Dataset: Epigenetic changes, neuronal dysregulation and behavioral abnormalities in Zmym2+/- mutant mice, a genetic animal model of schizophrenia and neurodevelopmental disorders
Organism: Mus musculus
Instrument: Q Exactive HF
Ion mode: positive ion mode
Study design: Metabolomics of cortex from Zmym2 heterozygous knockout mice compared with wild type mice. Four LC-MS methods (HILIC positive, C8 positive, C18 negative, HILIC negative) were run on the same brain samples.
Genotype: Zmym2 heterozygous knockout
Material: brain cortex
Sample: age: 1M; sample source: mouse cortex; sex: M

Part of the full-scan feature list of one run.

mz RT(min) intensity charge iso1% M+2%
90.091 7.10 1.3e6 1 5 -
189.087 7.10 5.9e5 1 8 -
144.982 7.10 4.7e5 - - -
133.105 7.11 1.3e6 1 7 -
196.170 7.11 8.6e5 - - -
211.069 7.11 2.8e5 - - -
100.076 7.11 1.7e6 - - -
90.091 7.11 1.4e6 1 5 -
176.066 7.11 6.2e5 1 6 -
133.105 7.12 1.3e6 1 2 -
102.128 7.12 4.7e5 - - -
146.165 7.13 1.3e6 - - -
150.058 7.13 5.8e5 - - -
158.027 7.14 3.3e5 - - -
83.060 7.14 3.0e5 - - -
150.059 7.15 2.6e6 - - -
146.165 7.15 1.4e6 1 9 -
144.982 7.15 4.2e5 - - -
133.032 7.16 6.9e5 - - -
87.055 7.16 4.2e5 - - -
100.076 7.17 1.7e6 - - -
198.186 7.17 1.4e6 - - -
759.637 7.17 6.1e5 1 46 12
123.056 7.17 2.9e5 - - -
196.170 7.18 8.4e5 - - -
116.107 7.18 4.0e5 - - -
757.621 7.18 3.0e5 1 46 -
295.167 7.18 3.0e5 - - -
102.128 7.18 7.2e5 - - -
90.091 7.19 4.3e5 - - -
194.023 7.19 4.2e5 1 6 4
144.982 7.19 4.2e5 - - -
125.091 7.19 2.8e5 - - -
133.032 7.19 1.2e6 1 6 4
104.053 7.19 5.0e5 - - -
102.128 7.20 7.1e5 - - -
101.071 7.20 3.0e6 - - -
100.076 7.21 1.5e6 - - -
198.185 7.22 1.3e6 - - -
102.128 7.22 8.0e5 - - -
196.170 7.23 7.6e5 - - -
81.288 7.23 6.9e5 - - -
101.071 7.23 1.5e6 - - -
133.032 7.23 7.3e5 - - -
367.150 7.23 2.9e5 1 22 -
100.076 7.24 1.6e6 - - -
184.074 7.24 1.1e6 - - -
769.562 7.24 3.2e5 - - -
81.288 7.25 1.4e6 - - -
198.186 7.25 1.4e6 - - -
81.289 7.25 7.6e5 - - -
81.400 7.25 3.4e5 - - -
754.089 7.25 3.3e5 1 34 -
184.074 7.25 1.2e6 1 5 -
81.399 7.25 6.3e5 - - -
182.899 7.25 3.8e5 - - -
86.097 7.26 3.0e6 - - -
751.571 7.27 1.7e6 1 53 -
755.593 7.27 4.8e5 1 21 -
81.064 7.27 4.3e5 - - -
196.170 7.27 7.6e5 - - -
198.186 7.28 1.4e6 - - -
86.097 7.29 1.7e6 - - -
124.087 7.30 2.8e6 - - -
100.076 7.30 1.7e6 - - -
196.170 7.30 8.4e5 - - -
123.056 7.30 3.0e5 - - -
114.067 7.31 1.2e6 - - -
146.165 7.31 1.1e6 - - -
102.128 7.31 1.2e6 - - -
124.087 7.32 2.8e6 - - -
132.102 7.32 2.1e6 - - -
101.071 7.32 1.1e6 - - -
703.575 7.32 2.7e6 1 43 10
725.557 7.33 4.6e5 1 37 10
90.091 7.34 2.8e5 - - -
124.087 7.34 2.7e6 - - -
186.124 7.35 4.9e5 - - -
161.092 7.35 3.0e5 - - -
104.107 7.35 3.0e5 - - -
198.186 7.35 1.4e6 - - -
196.170 7.35 8.6e5 - - -
170.129 7.35 4.3e5 - - -
124.087 7.36 2.7e6 - - -
102.128 7.36 1.5e6 - - -
196.170 7.36 8.4e5 - - -
118.087 7.36 2.9e5 - - -
146.093 7.37 8.4e5 - - -
124.087 7.38 2.6e6 - - -
100.076 7.38 1.7e6 - - -
198.186 7.38 1.4e6 - - -
146.165 7.38 1.3e6 - - -
258.109 7.38 3.4e5 - - -
170.129 7.38 4.7e5 - - -
100.112 7.39 3.0e5 - - -
226.952 7.39 2.3e6 - - -
196.170 7.39 8.2e5 - - -
104.107 7.39 3.1e5 - - -
143.154 7.39 3.7e5 - - -
90.977 7.40 1.4e6 - - -
198.186 7.41 1.3e6 - - -
102.128 7.41 1.7e6 - - -
232.116 7.41 5.8e5 1 8 -
100.112 7.41 2.8e5 - - -
227.955 7.42 3.6e5 - - -
146.165 7.43 1.1e6 - - -
114.067 7.43 8.6e5 - - -
196.170 7.43 7.8e5 - - -
143.154 7.43 3.6e5 - - -
227.955 7.44 6.5e5 - - -
228.956 7.44 2.7e5 - - -
102.128 7.44 1.8e6 - - -
756.551 7.44 3.1e5 1 43 8
362.926 7.45 2.5e6 1 6 2
430.914 7.45 1.9e6 1 7 -
498.902 7.45 9.4e5 1 8 3
101.071 7.45 6.9e5 - - -
566.889 7.45 5.8e5 1 9 -
634.876 7.45 3.4e5 1 14 -
702.863 7.45 3.1e5 1 12 -
294.939 7.45 1.7e6 1 5 -
104.107 7.45 5.1e5 - - -
146.165 7.46 9.5e5 - - -
101.071 7.46 6.8e5 - - -
198.186 7.47 1.3e6 - - -
102.128 7.47 2.0e6 - - -
196.170 7.47 7.8e5 - - -
144.982 7.47 2.8e5 - - -
170.129 7.48 5.4e5 1 11 -
123.056 7.48 2.8e5 - - -
104.107 7.48 6.2e5 1 6 -
114.067 7.48 1.0e6 - - -
124.087 7.49 2.3e6 - - -
196.170 7.49 8.2e5 - - -
101.071 7.49 7.2e5 - - -
143.155 7.49 4.3e5 - - -
102.128 7.50 2.2e6 - - -
170.129 7.50 5.7e5 - - -
118.087 7.50 3.9e5 - - -
100.076 7.51 1.6e6 - - -
124.087 7.52 2.2e6 - - -
102.128 7.52 2.3e6 - - -
100.076 7.53 1.7e6 - - -
198.186 7.53 1.4e6 - - -
171.186 7.53 3.0e5 - - -
123.056 7.53 2.8e5 - - -
102.128 7.53 2.7e6 - - -
126.137 7.53 1.7e6 - - -
114.067 7.53 1.3e6 - - -
72.081 7.53 8.3e5 - - -
170.129 7.53 6.5e5 - - -
162.050 7.53 6.4e5 - - -
298.025 7.54 4.7e5 1 8 -
124.087 7.54 2.0e6 - - -
143.154 7.55 3.8e5 - - -
196.170 7.55 8.4e5 - - -
125.131 7.56 2.9e5 - - -
80.131 7.56 2.9e6 - - -
170.101 7.56 1.0e6 1 5 -
162.050 7.56 9.9e5 1 5 -
170.129 7.56 6.3e5 - - -
306.075 7.56 3.2e5 1 9 -
80.131 7.56 3.0e6 - - -
102.128 7.56 3.0e6 1 7 -
158.027 7.57 3.3e5 - - -
100.112 7.57 3.3e5 - - -
72.081 7.57 1.8e6 1 5 -
114.067 7.57 1.3e6 - - -
170.101 7.57 1.3e6 1 5 -
165.114 7.57 4.7e5 - - -
198.186 7.58 1.4e6 - - -
125.131 7.58 4.1e5 1 7 16
114.067 7.59 1.3e6 - - -
196.170 7.59 9.0e5 - - -
141.066 7.60 3.2e5 - - -
144.982 7.60 3.6e5 1 6 -
123.056 7.60 3.4e5 - - -
162.076 7.61 5.9e5 - - -
124.087 7.62 2.2e6 - - -
104.107 7.62 4.9e5 - - -
143.154 7.62 3.9e5 - - -
225.135 7.62 3.3e5 - - -
165.114 7.63 5.2e5 1 11 -
148.097 7.63 3.4e5 - - -
83.060 7.63 2.9e5 - - -
198.186 7.63 1.5e6 - - -
196.170 7.63 8.6e5 - - -
127.140 7.63 3.6e5 - - -
137.046 7.64 5.4e5 - - -
124.087 7.64 2.1e6 - - -
162.076 7.64 9.2e5 1 7 -
100.076 7.64 1.8e6 - - -
171.186 7.65 3.6e5 - - -
137.046 7.65 6.1e5 - - -
144.982 7.65 4.0e5 - - -
132.102 7.65 3.5e5 - - -
87.044 7.66 2.2e6 - - -
568.340 7.67 1.7e6 1 33 7
349.054 7.67 1.5e6 1 12 -
137.046 7.67 7.0e5 1 5 -
590.322 7.67 5.4e5 1 31 -
300.107 7.67 3.9e5 1 14 -
171.186 7.67 3.6e5 - - -
371.036 7.67 3.4e5 1 12 -
114.067 7.68 1.8e6 - - -
566.322 7.69 6.0e5 1 34 -
278.125 7.69 4.3e5 1 19 -
114.067 7.69 1.9e6 - - -
192.025 7.69 4.0e5 - - -
143.155 7.69 3.0e5 - - -
102.128 7.70 2.5e6 - - -
130.050 7.70 1.8e6 - - -
84.045 7.70 1.1e6 - - -
100.112 7.70 3.7e5 - - -
550.388 7.71 4.1e5 1 42 -
100.076 7.71 1.9e6 - - -
606.297 7.71 6.8e5 1 44 -
582.296 7.72 2.7e6 1 32 5
102.055 7.72 2.3e6 - - -
106.086 7.72 1.7e6 1 6 -
798.541 7.72 9.4e5 1 52 -
772.525 7.72 6.1e5 1 54 15
261.928 7.72 2.7e6 - - -
102.128 7.72 2.5e6 - - -
207.999 7.72 1.6e6 1 5 8
164.009 7.72 4.3e5 - - -
387.010 7.72 3.1e5 - - -
120.066 7.73 1.2e6 - - -
588.343 7.73 4.5e5 1 27 -
666.258 7.73 3.4e5 - - -
208.884 7.73 9.2e5 - - -
212.852 7.73 7.9e5 - - -
644.273 7.73 6.7e5 1 29 -
430.963 7.73 2.7e5 - - -
102.055 7.74 2.4e6 1 6 -
408.981 7.74 2.4e6 1 13 26
104.107 7.74 1.5e6 - - -
245.954 7.74 8.1e5 - - -
263.944 7.74 7.1e5 - - -
329.915 7.74 6.1e5 - - -
371.025 7.74 3.3e5 - - -
446.937 7.74 2.4e6 1 11 27
484.893 7.75 1.2e6 1 11 38
347.905 7.75 5.7e5 - - -
568.855 7.75 9.0e5 1 13 37
359.905 7.75 5.7e5 - - -
397.861 7.75 4.8e5 - - -
652.816 7.75 4.8e5 1 16 47
195.978 7.76 1.8e6 1 5 14
736.778 7.76 2.8e5 1 16 81
429.851 7.76 3.0e6 1 9 32
104.107 7.76 3.0e6 - - -
681.735 7.76 7.1e5 - - -
683.733 7.76 4.0e5 - - -
765.696 7.76 3.6e5 1 21 49
181.962 7.77 1.9e6 - - -
513.813 7.77 1.8e6 - - -
149.064 7.77 1.8e6 - - -
597.774 7.77 1.3e6 1 15 49
515.811 7.77 7.8e5 1 11 -
252.046 7.77 7.4e5 - - -
646.289 7.77 6.4e5 - - -
126.921 7.77 3.8e5 - - -
293.849 7.77 3.3e5 1 24 18
543.736 7.77 2.7e5 - - -
174.896 7.77 3.1e6 - - -
294.843 7.77 8.4e5 1 7 -
207.890 7.77 4.8e5 - - -
210.882 7.77 3.8e5 - - -
292.851 7.77 3.0e5 - - -
123.928 7.78 6.1e5 - - -
710.654 7.78 6.0e5 1 14 62
548.698 7.78 2.9e5 - - -
542.732 7.79 3.1e6 - - -
374.809 7.79 2.6e6 1 5 35
544.730 7.79 1.5e6 1 7 19
198.186 7.79 1.1e6 - - -
274.873 7.79 1.1e6 1 6 24
626.693 7.79 9.9e5 1 13 52
601.769 7.79 3.1e5 1 14 38
442.796 7.79 2.8e5 - - -
124.087 7.79 1.2e6 - - -
214.850 7.79 1.0e6 - - -
464.736 7.79 4.3e5 - - -
433.846 7.79 4.1e5 - - -
517.808 7.79 3.5e5 - - -
298.811 7.79 3.0e5 - - -
462.766 7.79 3.0e5 - - -
296.813 7.80 9.9e5 - - -
265.923 7.80 7.6e5 - - -
176.894 7.80 5.1e5 - - -
358.835 7.80 3.1e5 - - -
380.775 7.80 7.7e5 - - -
382.773 7.80 3.2e5 - - -
349.885 7.81 9.0e5 1 8 30
106.050 7.82 2.0e6 - - -
114.067 7.82 8.1e5 - - -
190.912 7.82 4.4e5 - - -
105.111 7.82 3.7e5 - - -
102.128 7.84 1.8e6 - - -
130.050 7.84 1.6e6 - - -
124.087 7.84 1.6e6 - - -
198.186 7.84 1.2e6 - - -
644.273 7.86 3.5e5 - - -
320.076 7.86 2.2e6 1 10 7
282.120 7.86 1.2e6 1 13 -
150.113 7.87 6.0e5 - - -
118.087 7.88 6.3e5 - - -
114.067 7.88 1.1e6 - - -
102.128 7.89 1.7e6 - - -
124.087 7.89 1.6e6 - - -
188.069 7.89 3.7e5 - - -
100.076 7.89 1.8e6 - - -
171.186 7.89 3.2e5 - - -
124.923 7.89 1.2e6 - - -
150.113 7.89 7.6e5 1 7 -
198.186 7.90 1.4e6 - - -
114.067 7.90 9.4e5 - - -
158.027 7.90 4.1e5 - - -
124.087 7.91 1.8e6 - - -
130.050 7.91 1.3e6 - - -
118.087 7.91 1.1e6 1 5 -
165.967 7.91 6.7e5 - - -
84.045 7.91 6.0e5 - - -
255.098 7.91 3.7e5 - - -
315.059 7.91 3.6e5 1 14 -
100.076 7.91 1.9e6 - - -
277.103 7.91 1.0e6 1 12 -
196.170 7.91 8.6e5 - - -
118.087 7.92 1.1e6 1 6 -
734.570 7.92 4.8e5 - - -
86.060 7.92 1.5e6 - - -
114.067 7.92 1.1e6 - - -
174.896 7.92 1.1e6 - - -
619.260 7.92 4.1e5 - - -
124.923 7.93 5.1e5 - - -
165.967 7.94 2.5e6 1 4 16
618.257 7.94 1.5e6 - - -
130.050 7.94 1.1e6 - - -
134.045 7.94 6.0e5 - - -
87.044 7.94 1.9e6 - - -
102.128 7.94 1.6e6 - - -
661.300 7.94 2.7e5 - - -
198.186 7.95 1.5e6 - - -
246.170 7.95 8.2e5 1 16 -
518.322 7.95 4.0e5 1 27 -
86.060 7.95 1.5e6 - - -
149.993 7.95 2.9e5 - - -
100.076 7.96 1.9e6 - - -
122.925 7.96 1.9e6 - - -
147.121 7.96 2.8e6 - - -
87.044 7.96 2.8e6 - - -
494.325 7.96 4.3e5 1 33 -
134.045 7.97 2.8e6 - - -
84.911 7.97 4.5e5 - - -
84.044 7.97 4.9e5 - - -
122.925 7.98 1.5e6 - - -
114.067 7.98 1.3e6 - - -
384.003 7.98 6.9e5 - - -
330.073 7.98 5.8e5 - - -
87.044 7.98 3.0e6 1 5 -
532.281 7.99 6.2e5 1 23 -
421.959 7.99 3.1e5 1 17 26
91.059 7.99 3.0e5 - - -
86.909 7.99 3.8e5 - - -
118.087 7.99 4.9e5 - - -
198.186 8.00 1.5e6 - - -
86.909 8.00 4.8e5 - - -
100.076 8.01 1.9e6 - - -
247.167 8.01 9.4e5 - - -
132.066 8.01 6.9e5 - - -
209.957 8.01 5.7e5 1 5 17
158.027 8.01 3.9e5 - - -
84.911 8.01 1.2e6 - - -
88.039 8.01 1.1e6 - - -
124.087 8.02 1.7e6 - - -
116.034 8.02 7.6e5 1 6 -
209.957 8.02 6.0e5 1 5 -
118.061 8.02 2.7e5 - - -
90.055 8.03 2.8e6 - - -
88.039 8.03 1.1e6 - - -
76.039 8.03 4.2e5 - - -
196.170 8.03 9.0e5 - - -
348.070 8.03 6.6e5 1 12 -
120.102 8.04 2.0e6 - - -
86.060 8.04 1.0e6 - - -
116.035 8.04 8.8e5 1 5 -
88.039 8.04 1.3e6 1 4 -
132.066 8.04 1.2e6 1 5 -
124.087 8.05 1.8e6 - - -
152.022 8.05 6.2e5 - - -
84.044 8.05 4.5e5 - - -
102.128 8.06 1.3e6 - - -
209.957 8.06 5.2e5 - - -
247.167 8.07 1.2e6 - - -
171.017 8.07 4.4e5 1 6 8
138.055 8.07 3.0e5 - - -
506.265 8.07 2.8e5 1 26 8
76.039 8.07 1.9e6 1 2 -
133.061 8.07 1.9e6 1 4 1
